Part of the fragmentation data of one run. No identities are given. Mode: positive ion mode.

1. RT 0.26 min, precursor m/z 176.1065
strong (>30%): 70.070 113.075
medium (5-30%): 84.086 98.065 114.060 116.074 130.099 159.079
weak (<5%): 71.074 84.048 86.065 87.048 96.049 119.021

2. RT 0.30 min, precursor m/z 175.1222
strong (>30%): 70.070
medium (5-30%): 84.085 87.050 98.065 101.013 113.013 113.076 114.059 116.075 119.024 130.101 131.023 143.023 161.031

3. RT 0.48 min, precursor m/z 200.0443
strong (>30%): 113.013 128.992 131.023 149.034
medium (5-30%): 86.997 132.025 133.018 147.001 154.037 172.049 174.992 176.984 177.029 193.005

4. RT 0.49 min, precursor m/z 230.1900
strong (>30%): 100.080 131.023 142.090 177.027 205.023
medium (5-30%): 70.070 84.086 98.997 105.008 117.006 149.033 159.018 184.137 187.013

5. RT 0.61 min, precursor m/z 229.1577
strong (>30%): 84.085 100.080 142.090 229.159
medium (5-30%): 70.068 86.102 110.076 114.058 130.090 149.111 162.060 173.032 196.062 227.143

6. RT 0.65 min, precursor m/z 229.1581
strong (>30%): 84.086 142.091 229.159
medium (5-30%): 70.071 84.050 86.100 96.085 100.081 110.074 130.091 135.095 136.105 162.061 227.144

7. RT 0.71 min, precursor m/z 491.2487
strong (>30%): 240.173 491.248
medium (5-30%): 127.091 129.143 159.062 169.101 201.073 222.162 235.060 241.176 272.146 306.133
weak (<5%): 110.101 162.058

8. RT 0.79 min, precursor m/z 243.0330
strong (>30%): 162.059
medium (5-30%): 84.085 116.052 121.068 134.064 144.049 163.061 172.011 190.022 207.023 208.031 226.042 236.025 238.006

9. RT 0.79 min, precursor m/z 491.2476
strong (>30%): 169.100 240.174 491.249
medium (5-30%): 120.087 127.089 162.059 201.073 218.099 222.161 231.084 241.173 252.088 272.146 306.136

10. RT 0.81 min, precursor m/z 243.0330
strong (>30%): 162.059
medium (5-30%): 84.085 110.075 116.053 120.085 134.064 144.049 163.061 172.012 190.019 208.032 218.018 226.043 236.028

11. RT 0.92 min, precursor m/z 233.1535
strong (>30%): 74.066 84.085 86.102 132.106 146.068 216.944
medium (5-30%): 84.966 98.979 100.080 120.085 126.096 130.090 142.125 198.933

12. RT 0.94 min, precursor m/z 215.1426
strong (>30%): 70.069 72.086 84.964 116.075
medium (5-30%): 84.086 117.077 125.073 130.070 130.091 158.931 169.063 174.989 203.942 204.948

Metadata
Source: Mus musculus
Instrument: impact
Study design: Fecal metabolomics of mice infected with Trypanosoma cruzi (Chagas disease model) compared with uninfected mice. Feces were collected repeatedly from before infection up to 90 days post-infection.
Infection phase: post
Method: LC-MS C18 positive ESI, maXis Impact
Latitude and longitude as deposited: 32.84 N, 117.26 W
Time: day 10 post-infection
Extract: 50% methanol
Treatment: Trypanosoma cruzi infection (CL+Luc)
Material: feces
Health: Chagas disease (infected)
Keywords: Chagas, fecal, Trypanosoma cruzi
